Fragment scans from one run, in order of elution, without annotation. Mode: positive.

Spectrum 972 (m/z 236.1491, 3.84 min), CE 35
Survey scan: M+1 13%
strong (>30%): 62.983 146.989 189.882 212.897
medium (5-30%): 58.043 127.841 165.134 213.023

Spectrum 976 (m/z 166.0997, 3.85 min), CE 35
strong (>30%): 121.065
weak (<5%): 93.070

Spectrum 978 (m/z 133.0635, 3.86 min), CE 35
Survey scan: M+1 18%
strong (>30%): 62.001 72.082 88.022 105.070 126.999

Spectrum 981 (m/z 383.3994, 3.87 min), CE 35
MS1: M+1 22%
strong (>30%): 193.134 220.865
medium (5-30%): 57.041 59.011 59.895 59.968 63.997 128.954 154.043 191.091 220.750 226.046 297.059 313.176 330.993 364.868

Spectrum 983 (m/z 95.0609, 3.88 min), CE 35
strong (>30%): 95.061
medium (5-30%): 53.998 54.035 67.055 68.050 72.029
weak (<5%): 65.935

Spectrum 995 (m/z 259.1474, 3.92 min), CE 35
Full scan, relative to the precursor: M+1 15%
strong (>30%): 57.071 79.043 89.916 95.977 98.989 104.057 121.960 177.903 189.164 198.082 199.148 217.159 231.174

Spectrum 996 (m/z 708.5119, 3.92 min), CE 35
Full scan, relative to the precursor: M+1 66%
strong (>30%): 327.078 383.141 439.204 495.266 551.330 607.393 663.455
medium (5-30%): 57.071 234.077 296.009 455.455

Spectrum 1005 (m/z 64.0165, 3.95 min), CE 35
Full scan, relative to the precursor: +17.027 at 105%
strong (>30%): 51.420 52.137 56.181 64.019

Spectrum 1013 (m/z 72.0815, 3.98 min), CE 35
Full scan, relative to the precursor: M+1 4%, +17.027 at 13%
strong (>30%): 72.082
medium (5-30%): 55.055 57.058
weak (<5%): 53.039 56.050

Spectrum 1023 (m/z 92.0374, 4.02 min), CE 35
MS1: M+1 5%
strong (>30%): 52.019
medium (5-30%): 57.003 65.027 66.022 70.053 72.875 72.943 78.012 92.038

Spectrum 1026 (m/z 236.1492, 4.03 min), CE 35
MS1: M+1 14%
strong (>30%): 62.983 112.074 146.989 189.881 212.897
medium (5-30%): 57.078 78.883 122.846 150.022 226.946 231.266

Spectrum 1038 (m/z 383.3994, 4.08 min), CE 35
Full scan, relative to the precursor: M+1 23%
strong (>30%): 128.954 193.134 364.865
medium (5-30%): 75.898 106.137 226.944 268.756 310.383 313.176 347.794 365.207

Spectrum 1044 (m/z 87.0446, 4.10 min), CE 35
strong (>30%): 70.066 87.045
weak (<5%): 53.039 58.066

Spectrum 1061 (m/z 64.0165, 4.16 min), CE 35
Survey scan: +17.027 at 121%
strong (>30%): 63.983 64.019

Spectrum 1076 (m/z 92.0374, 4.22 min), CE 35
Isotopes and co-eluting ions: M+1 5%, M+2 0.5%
strong (>30%): 52.019
medium (5-30%): 55.053 65.027 66.022 72.912 72.976 73.046 82.999 83.114 92.037

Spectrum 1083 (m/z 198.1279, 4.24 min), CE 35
strong (>30%): 198.128
medium (5-30%): 180.102
weak (<5%): 55.055 64.060 69.071 77.024 97.102 109.102 138.092 152.107

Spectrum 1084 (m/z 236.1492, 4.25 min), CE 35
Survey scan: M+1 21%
strong (>30%): 215.176
medium (5-30%): 54.083 62.982 88.048 93.957 146.989 189.881 212.896

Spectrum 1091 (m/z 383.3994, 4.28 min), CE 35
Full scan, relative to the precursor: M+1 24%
strong (>30%): 193.134 214.121
medium (5-30%): 125.872 128.954 313.175 364.867 365.208 365.868

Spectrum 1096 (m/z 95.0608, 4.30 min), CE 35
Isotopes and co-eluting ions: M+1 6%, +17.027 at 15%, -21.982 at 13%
strong (>30%): 95.061
medium (5-30%): 53.998 54.035 67.055 68.050 72.029
weak (<5%): 55.013 67.023 85.899

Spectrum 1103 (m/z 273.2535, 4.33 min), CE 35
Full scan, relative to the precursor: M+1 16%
strong (>30%): 128.954 218.853 218.866 228.196
medium (5-30%): 76.954 86.036 111.922

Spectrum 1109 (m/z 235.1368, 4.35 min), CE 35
strong (>30%): 62.982 85.029 128.954
medium (5-30%): 56.923 60.082 61.085 63.902 63.970 86.032 87.033 88.037 114.050 134.029 144.993 149.019 153.940 176.089 179.126 225.988
weak (<5%): 53.960 86.035 108.053 134.850 136.877

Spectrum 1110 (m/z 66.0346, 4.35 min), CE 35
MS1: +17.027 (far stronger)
strong (>30%): 66.035
weak (<5%): 50.825 64.130

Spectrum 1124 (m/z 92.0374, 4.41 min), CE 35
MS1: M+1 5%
strong (>30%): 52.019
medium (5-30%): 51.930 64.960 65.027 66.022 69.979 70.044 72.924 76.044 86.882 92.037

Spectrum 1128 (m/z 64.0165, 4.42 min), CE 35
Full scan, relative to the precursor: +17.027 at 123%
strong (>30%): 50.506 55.816 64.019

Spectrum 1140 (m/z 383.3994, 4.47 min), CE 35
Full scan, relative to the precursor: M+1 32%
strong (>30%): 128.954 193.134
medium (5-30%): 86.046 121.032 165.138 213.197 313.176 365.866

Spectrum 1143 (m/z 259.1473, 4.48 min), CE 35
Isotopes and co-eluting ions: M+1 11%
strong (>30%): 133.101 154.823 161.097 175.112 189.128 189.164 213.164 217.159 218.860 218.873 231.174 241.159
medium (5-30%): 114.934

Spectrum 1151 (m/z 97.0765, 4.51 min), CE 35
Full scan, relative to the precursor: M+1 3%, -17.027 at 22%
strong (>30%): 97.077
medium (5-30%): 70.066
weak (<5%): 56.050

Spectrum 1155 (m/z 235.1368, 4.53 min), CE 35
strong (>30%): 85.029 86.032 87.033 128.954
medium (5-30%): 60.082 62.982 88.037 128.005 144.993 145.997 149.019 176.088 219.100

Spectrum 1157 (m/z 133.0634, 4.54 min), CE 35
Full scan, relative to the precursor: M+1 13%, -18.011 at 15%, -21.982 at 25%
strong (>30%): 72.082 74.007 85.910 105.070 133.064

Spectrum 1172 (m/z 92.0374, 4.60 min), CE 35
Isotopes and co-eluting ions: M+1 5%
strong (>30%): 52.019
medium (5-30%): 63.995 65.027 69.956 75.927 92.038

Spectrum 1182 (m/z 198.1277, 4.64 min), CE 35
strong (>30%): 198.128
weak (<5%): 57.071 68.961 95.061 131.886 152.107 180.102

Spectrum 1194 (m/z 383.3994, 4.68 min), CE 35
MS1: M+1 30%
strong (>30%): 128.954 193.134 313.176
medium (5-30%): 56.897 145.086 213.196 241.899 351.731 365.867

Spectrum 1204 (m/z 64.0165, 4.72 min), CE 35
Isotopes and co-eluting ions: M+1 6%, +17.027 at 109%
strong (>30%): 64.019

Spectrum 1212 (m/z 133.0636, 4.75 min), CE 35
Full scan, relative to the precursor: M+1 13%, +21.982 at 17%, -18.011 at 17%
strong (>30%): 50.580 51.332 52.053 66.644 72.082 96.179

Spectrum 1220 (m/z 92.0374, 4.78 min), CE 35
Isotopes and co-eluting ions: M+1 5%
strong (>30%): 52.019
medium (5-30%): 62.040 65.027 66.022 66.031 74.894

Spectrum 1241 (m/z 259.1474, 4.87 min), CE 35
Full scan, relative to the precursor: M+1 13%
strong (>30%): 57.071 63.952 100.961 133.101 171.117 181.968 185.133 185.204 213.163 217.159 223.154 224.747 233.837
medium (5-30%): 57.087

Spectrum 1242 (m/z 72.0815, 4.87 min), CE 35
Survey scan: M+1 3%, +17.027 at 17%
strong (>30%): 72.082
medium (5-30%): 55.055 57.058
weak (<5%): 53.039 56.050

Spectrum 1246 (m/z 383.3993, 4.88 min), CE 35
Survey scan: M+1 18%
strong (>30%): 193.134 214.272
medium (5-30%): 52.083 53.037 56.915 76.109 116.016 128.954 165.139 187.013 222.241 235.861 308.936 313.175 365.207 365.868

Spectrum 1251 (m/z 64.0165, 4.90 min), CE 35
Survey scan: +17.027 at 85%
strong (>30%): 52.283 54.961 58.799 60.359 64.019

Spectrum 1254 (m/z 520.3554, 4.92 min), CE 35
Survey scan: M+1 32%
strong (>30%): 251.047 307.109 363.172 419.233 475.296 520.354
medium (5-30%): 107.939 135.067 208.058 276.297 315.837 374.094 472.964 476.031

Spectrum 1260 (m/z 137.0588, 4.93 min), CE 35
strong (>30%): 137.059
weak (<5%): 94.041 95.044 110.035 120.039

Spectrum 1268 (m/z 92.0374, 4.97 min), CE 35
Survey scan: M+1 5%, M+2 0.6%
strong (>30%): 52.019
medium (5-30%): 65.027 66.022 92.037

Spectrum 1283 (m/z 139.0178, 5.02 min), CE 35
strong (>30%): 56.966 111.092 121.040
medium (5-30%): 76.908

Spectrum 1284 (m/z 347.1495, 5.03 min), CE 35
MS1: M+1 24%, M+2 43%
strong (>30%): 212.095
medium (5-30%): 330.279
weak (<5%): 122.860 226.950 227.092 285.167 296.865

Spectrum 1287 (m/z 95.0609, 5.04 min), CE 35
strong (>30%): 95.061
medium (5-30%): 53.998 54.035 67.055 68.050 72.029
weak (<5%): 77.992

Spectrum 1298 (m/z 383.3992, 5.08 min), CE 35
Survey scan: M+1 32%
strong (>30%): 128.954 193.133 217.899 313.176
medium (5-30%): 53.942 55.018 58.920 69.909 70.092 73.014 73.049 89.102 99.071 99.089 255.077 301.974 364.865

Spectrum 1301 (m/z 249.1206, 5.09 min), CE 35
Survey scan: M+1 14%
strong (>30%): 78.956 114.066 136.062 161.096 209.212 214.265 238.118
medium (5-30%): 74.036 123.941

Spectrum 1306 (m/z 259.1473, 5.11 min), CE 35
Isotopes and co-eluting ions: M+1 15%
strong (>30%): 57.071 64.004 83.086 157.101 171.117 189.164 217.159 224.766 231.175
medium (5-30%): 63.914 63.996 86.051 152.175 214.930

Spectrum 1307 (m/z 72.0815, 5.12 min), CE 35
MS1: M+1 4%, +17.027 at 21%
strong (>30%): 72.082
medium (5-30%): 55.055 57.058
weak (<5%): 53.039 56.050

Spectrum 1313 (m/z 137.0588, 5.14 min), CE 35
strong (>30%): 137.059
medium (5-30%): 120.039

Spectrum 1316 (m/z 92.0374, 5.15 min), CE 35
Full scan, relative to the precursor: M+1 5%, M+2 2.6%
strong (>30%): 52.019
medium (5-30%): 51.483 60.653 64.610 65.027 65.110 69.435 70.265 73.126 79.361 83.281 92.037

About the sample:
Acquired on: Q Exactive
Sample: method: HILIC positive mode DDA; material: standard mix of compounds in water; run type: standard; sample source: Standards; chromatography: HILIC; SeQuant ZIC- pHILIC (150 x 2.1mm,5um)
Title: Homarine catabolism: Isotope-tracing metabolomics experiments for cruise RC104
